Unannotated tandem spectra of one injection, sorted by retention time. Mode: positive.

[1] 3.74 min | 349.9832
(53.039,207), (56.977,165), (122.024,403), (137.047,999), (214.004,241), (226.271,164), (233.742,169), (237.918,159)

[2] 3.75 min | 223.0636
(84.960,295), (107.917,239), (117.900,224), (129.008,209), (209.014,999)

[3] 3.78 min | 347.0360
(97.038,295), (122.024,999), (145.160,318), (216.037,388), (226.021,393), (227.790,335), (283.021,457), (301.032,746), (302.759,367)

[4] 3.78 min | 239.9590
(51.015,419), (122.024,959), (177.959,584), (198.026,999), (211.965,895), (216.036,959), (229.976,751), (234.002,422)

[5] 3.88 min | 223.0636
(52.984,494), (76.920,432), (84.113,532), (168.923,624), (209.013,999)

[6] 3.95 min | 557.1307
(61.063,36), (116.922,33), (159.079,35), (207.992,483), (235.988,50), (262.002,999), (263.007,147), (276.018,479), (279.007,52), (280.013,56), (306.028,912), (323.034,181), (324.039,520), (325.038,52), (327.045,33), (336.231,32)

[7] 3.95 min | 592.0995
(136.063,127), (162.078,483), (197.198,87), (225.959,541), (240.856,92), (242.962,578), (243.971,145), (262.002,999), (275.011,278), (283.091,88), (286.988,109), (306.028,112), (310.988,100), (340.997,974), (359.010,191), (386.448,89), (418.106,93), (532.950,106)

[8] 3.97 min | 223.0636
(95.053,267), (127.125,295), (146.936,261), (156.001,233), (158.167,229), (159.918,241), (209.013,999)

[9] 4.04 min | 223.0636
(57.233,234), (58.210,200), (58.537,216), (65.092,214), (78.332,220), (132.736,238), (142.878,240), (160.434,239), (173.523,999), (209.012,440)

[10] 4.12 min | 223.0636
(88.108,496), (169.900,427), (209.013,999), (210.840,489)

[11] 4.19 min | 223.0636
(56.975,999), (57.003,787), (87.865,875), (113.975,856), (171.807,788), (175.884,794), (189.154,869), (202.002,892), (209.013,850)

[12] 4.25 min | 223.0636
(56.784,98), (65.797,87), (71.787,85), (76.313,85), (89.258,83), (108.593,86), (121.960,118), (126.021,94), (136.508,89), (173.524,999), (177.682,91), (209.013,192)

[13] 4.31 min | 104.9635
(81.001,125), (85.976,21), (90.948,47), (91.058,999), (93.037,98), (95.016,223), (95.050,30), (96.996,169), (98.110,25)

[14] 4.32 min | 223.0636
(60.506,136), (67.286,117), (67.592,137), (70.564,129), (78.023,127), (87.367,112), (98.117,128), (114.294,121), (122.560,131), (122.605,140), (123.954,123), (173.523,999), (212.346,136)

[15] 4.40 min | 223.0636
(82.062,503), (86.988,534), (209.013,999)

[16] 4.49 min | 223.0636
(52.210,260), (57.656,277), (69.040,280), (72.890,272), (75.567,375), (92.577,270), (98.648,268), (106.630,281), (126.443,328), (126.451,278), (173.518,999), (173.527,957), (196.731,337), (209.013,396)

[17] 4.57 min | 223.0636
(71.094,647), (106.114,592), (121.913,569), (180.891,617), (209.013,999)

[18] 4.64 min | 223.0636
(52.815,220), (52.869,242), (55.538,240), (58.974,263), (62.183,234), (65.796,237), (66.211,216), (160.266,276), (173.519,999), (174.909,249), (189.924,271), (217.623,233)

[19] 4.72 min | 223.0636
(50.425,127), (54.457,165), (57.164,123), (57.819,149), (72.818,140), (93.049,145), (95.802,133), (105.469,152), (158.771,157), (173.524,999), (194.161,153), (205.491,153), (209.012,153)

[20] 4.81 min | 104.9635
(79.021,27), (81.001,156), (90.948,31), (91.058,999), (93.037,119), (95.013,46), (95.017,186), (96.996,216)

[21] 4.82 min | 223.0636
(78.102,72), (78.529,80), (104.159,84), (104.599,83), (131.335,102), (141.860,85), (173.520,999), (173.529,237), (194.730,87), (209.013,112)

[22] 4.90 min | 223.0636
(61.966,604), (104.847,713), (141.004,711), (209.013,999)

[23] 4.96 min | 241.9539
(60.074,96), (92.085,75), (99.936,68), (112.038,999), (121.931,83), (135.893,80), (142.037,97), (153.053,350), (169.934,176), (171.064,125), (194.080,173), (218.848,91), (224.089,754)

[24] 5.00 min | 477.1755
(200.060,38), (218.070,109), (228.054,34), (240.054,26), (258.065,448), (276.076,999), (277.079,37), (337.144,43), (459.165,31)

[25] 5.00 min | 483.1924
(134.019,144), (216.062,36), (246.072,173), (264.082,999), (265.087,37), (282.047,71), (336.093,123), (354.106,72)

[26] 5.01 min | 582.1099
(142.018,160), (189.967,163), (207.977,281), (209.060,474), (215.947,54), (227.070,715), (233.957,385), (251.967,999), (253.052,114), (258.065,375), (269.978,732), (273.004,243), (276.076,776), (300.999,451), (319.009,683), (337.023,135), (363.000,224), (381.013,145)

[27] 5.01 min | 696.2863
(104.913,32), (123.087,28), (174.015,68), (255.015,30), (258.065,500), (276.076,999), (278.892,30), (288.726,29), (347.116,149), (351.033,34), (385.167,39), (411.147,41), (429.159,41), (459.165,402), (477.176,713), (479.466,29), (516.613,30), (640.213,32)

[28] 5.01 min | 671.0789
(152.032,237), (184.004,116), (186.020,122), (211.093,69), (217.992,584), (229.104,21), (259.018,65), (285.022,29), (303.031,21), (305.024,190), (347.034,999), (348.037,50)

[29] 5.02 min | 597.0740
(200.093,45), (202.108,44), (204.931,301), (205.940,124), (208.927,86), (225.034,157), (226.017,44), (234.044,117), (243.044,50), (244.027,224), (249.929,537), (256.027,204), (267.940,330), (274.037,817), (292.048,999), (320.979,326), (334.984,126), (338.990,284)

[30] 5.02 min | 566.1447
(152.032,190), (184.004,115), (185.078,53), (186.020,109), (193.084,70), (202.109,71), (211.093,531), (217.992,510), (229.103,132), (259.020,66), (259.044,33), (260.098,175), (285.021,302), (303.032,167), (305.024,132), (347.035,999), (348.039,50), (365.034,32)

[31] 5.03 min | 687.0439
(142.019,193), (160.029,92), (189.969,152), (207.978,277), (209.060,556), (215.947,42), (227.070,710), (233.957,442), (251.967,999), (253.050,88), (269.978,803), (273.004,195), (300.999,489), (319.009,616), (337.023,130), (347.034,43), (362.999,210), (381.010,222)

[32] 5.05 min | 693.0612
(174.014,999), (208.001,140), (239.974,548), (257.974,97), (281.002,27), (325.018,29), (347.036,39), (369.017,545), (387.016,62)

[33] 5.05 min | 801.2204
(114.942,102), (201.956,100), (209.061,125), (227.072,236), (251.969,437), (258.067,234), (269.980,229), (273.005,112), (276.078,478), (301.001,393), (319.010,999), (337.022,118), (337.102,109), (363.002,497), (381.010,750), (387.110,109), (435.060,107), (577.939,110)

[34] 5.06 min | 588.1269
(54.897,58), (90.076,43), (126.163,46), (174.014,999), (194.003,57), (208.003,227), (239.974,642), (257.974,200), (325.015,64), (369.017,757), (385.821,45), (387.017,59)

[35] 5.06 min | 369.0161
(55.923,30), (70.079,26), (72.963,26), (73.031,26), (74.066,28), (110.932,59), (114.153,25), (174.014,999), (208.003,189), (238.967,59), (274.842,34), (335.095,24)

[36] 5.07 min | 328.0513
(114.087,48), (116.017,231), (118.013,219), (120.012,59), (120.996,224), (122.028,310), (122.992,253), (124.024,275), (148.024,206), (153.980,64), (162.022,945), (163.026,201), (164.018,999), (164.039,226), (166.034,170), (179.996,82), (235.819,57)

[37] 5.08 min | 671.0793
(98.885,44), (152.032,304), (184.005,66), (186.020,77), (198.122,53), (205.160,47), (211.085,50), (211.093,308), (217.992,524), (237.934,45), (259.019,96), (285.024,69), (298.022,44), (305.026,209), (347.034,999), (348.747,56), (405.411,45), (421.243,60)

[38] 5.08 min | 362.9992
(97.992,79), (107.925,41), (116.003,77), (117.063,35), (124.008,140), (134.014,45), (142.018,999), (160.028,806), (189.968,145), (207.979,189), (209.062,91), (227.071,72), (233.958,142), (251.969,135)

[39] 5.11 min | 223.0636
(95.943,825), (101.123,901), (113.862,935), (136.934,896), (212.052,999)

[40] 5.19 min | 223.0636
(53.130,146), (56.260,147), (57.261,95), (57.869,145), (67.604,122), (72.201,124), (75.323,163), (76.549,152), (89.867,133), (132.562,138), (133.357,143), (170.502,130), (173.517,898), (173.527,999), (209.012,192)

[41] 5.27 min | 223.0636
(64.008,601), (131.934,679), (171.955,679), (209.013,999)

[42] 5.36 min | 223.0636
(51.112,141), (52.184,150), (64.510,149), (66.216,136), (73.909,149), (97.354,155), (108.328,167), (110.192,143), (117.272,141), (149.435,137), (173.520,999), (173.529,241)

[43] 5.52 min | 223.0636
(58.533,99), (76.494,115), (79.840,124), (98.764,103), (173.520,999), (173.529,248)

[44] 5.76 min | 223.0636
(84.976,804), (103.918,984), (136.147,999), (217.981,859)

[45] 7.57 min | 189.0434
(64.930,77), (64.954,96), (79.998,89), (84.960,999), (102.971,89), (152.132,85), (183.193,84)

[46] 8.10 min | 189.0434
(52.914,63), (64.067,58), (65.007,55), (68.894,54), (73.919,71), (84.960,999), (125.901,80)

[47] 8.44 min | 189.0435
(63.078,67), (73.978,66), (84.960,999), (85.078,54), (92.887,80), (113.989,59), (166.998,64)

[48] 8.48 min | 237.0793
(75.916,157), (90.074,154), (91.058,183), (130.101,213), (190.852,159), (223.065,999)

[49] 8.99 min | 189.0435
(51.536,56), (53.936,52), (54.405,62), (54.887,57), (57.615,51), (64.194,53), (64.798,54), (73.384,55), (79.414,55), (84.960,999), (114.880,56), (121.313,58), (143.574,53), (161.658,53), (173.519,320), (173.528,142)

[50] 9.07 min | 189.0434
(56.941,64), (69.985,58), (84.960,999), (102.971,87), (116.971,48), (117.116,51)

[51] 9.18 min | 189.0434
(52.146,52), (64.822,49), (64.901,41), (77.202,46), (84.960,999), (88.562,45), (94.769,49), (97.234,51), (99.674,48), (102.971,69), (142.507,44), (173.518,477), (173.528,402), (180.590,45)

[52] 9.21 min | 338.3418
(65.894,33), (97.102,44), (109.101,45), (127.869,36), (162.139,35), (254.274,38), (261.082,66), (279.091,999), (293.108,51), (297.101,458)

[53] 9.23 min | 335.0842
(94.007,56), (151.886,63), (189.098,60), (197.880,62), (267.097,999), (304.145,59), (307.088,127)

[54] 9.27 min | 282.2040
(134.098,142), (250.178,999), (251.183,38)

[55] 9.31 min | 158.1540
(84.960,999), (102.092,102), (102.971,110), (158.155,29)

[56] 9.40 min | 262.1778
(50.974,133), (84.960,999), (151.113,110), (174.901,468), (189.096,110), (192.904,111), (192.912,587), (208.222,113)

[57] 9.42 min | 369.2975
(90.978,158), (101.946,163), (104.069,172), (139.069,177), (165.898,178), (168.971,166), (369.301,999)

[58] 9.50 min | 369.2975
(56.589,55), (59.690,61), (60.739,64), (69.194,73), (69.814,51), (88.578,66), (94.680,56), (101.368,62), (104.443,60), (129.235,61), (153.322,58), (173.519,999), (173.529,281), (180.333,64), (238.687,58), (276.867,70), (369.300,323)

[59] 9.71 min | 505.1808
(437.194,999), (438.197,105)

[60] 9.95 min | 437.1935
(59.041,28), (90.977,123), (154.959,34), (182.194,32), (232.861,34), (248.028,36), (267.851,31), (268.107,38), (303.123,165), (437.198,999)

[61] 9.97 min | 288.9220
(54.779,23), (55.139,26), (55.573,23), (57.024,23), (79.357,28), (86.129,28), (90.977,999), (107.607,26), (107.692,25), (117.200,26), (129.537,25), (144.315,26), (173.519,308), (173.528,147), (182.180,25)

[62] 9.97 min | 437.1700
(55.024,41), (90.977,60), (145.935,37), (275.788,38), (303.122,83), (341.416,43), (385.684,40), (393.659,39), (431.936,38), (437.173,999)

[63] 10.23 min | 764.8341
(57.926,30), (81.884,32), (90.977,129), (158.965,57), (170.121,33), (206.885,33), (220.935,361), (288.922,999), (310.293,39), (379.955,31), (447.065,36), (562.365,37), (684.125,38)

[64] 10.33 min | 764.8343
(90.977,235), (104.090,33), (128.101,30), (158.965,55), (173.085,32), (197.976,34), (220.935,424), (226.952,49), (227.261,36), (230.074,36), (273.287,38), (288.922,999), (386.433,50), (543.808,36), (571.599,37), (617.122,41), (628.633,38)

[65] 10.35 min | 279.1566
(80.949,134), (84.960,203), (149.023,999), (158.929,186), (176.939,121), (186.924,79), (201.048,113), (204.935,112), (219.057,567), (219.914,20), (232.930,46)

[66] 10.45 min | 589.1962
(81.956,34), (90.977,132), (289.003,36), (315.740,38), (333.017,36), (342.891,40), (547.675,35), (589.197,999)

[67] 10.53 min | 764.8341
(56.029,29), (73.985,32), (90.977,189), (133.899,28), (157.993,29), (158.965,68), (220.935,331), (224.254,32), (226.953,65), (288.922,999), (386.408,34), (534.976,40), (630.229,39)

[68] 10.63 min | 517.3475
(90.977,172), (94.130,39), (158.965,49), (188.771,35), (240.304,38), (280.799,38), (309.205,116), (386.164,41), (386.204,35), (386.268,40), (412.702,35), (449.361,999), (450.366,175), (478.956,34), (487.436,37)

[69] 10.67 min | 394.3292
(56.897,798), (132.145,895), (141.059,820), (202.893,848), (208.262,885), (289.732,999)

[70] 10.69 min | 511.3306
(90.977,54), (167.002,38), (185.012,310), (203.023,999), (204.026,36), (217.039,72), (221.033,273), (325.169,242), (343.179,822), (344.182,60), (357.195,72), (361.190,75)

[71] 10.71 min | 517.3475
(90.977,213), (92.859,38), (107.880,37), (158.965,80), (309.206,162), (309.842,41), (383.808,38), (449.360,999), (450.368,80), (489.193,42)

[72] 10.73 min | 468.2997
(84.960,29), (376.289,567), (377.294,57), (394.271,35), (394.299,999), (395.306,100), (422.294,146), (423.301,24)

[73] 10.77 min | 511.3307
(90.977,114), (185.012,370), (203.023,999), (217.039,36), (220.935,35), (221.033,241), (235.049,26), (325.169,300), (343.179,885), (344.183,23), (357.195,93), (361.190,90)

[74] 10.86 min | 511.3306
(52.995,42), (90.977,251), (116.857,36), (151.891,43), (161.814,38), (185.012,349), (203.023,999), (211.973,38), (217.039,42), (220.936,54), (221.035,236), (262.243,40), (325.171,242), (343.180,862), (357.196,46), (361.191,83), (378.817,39), (414.764,44)

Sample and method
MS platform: Thermo Fusion
Material: metabolite standards
Run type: standard
Title: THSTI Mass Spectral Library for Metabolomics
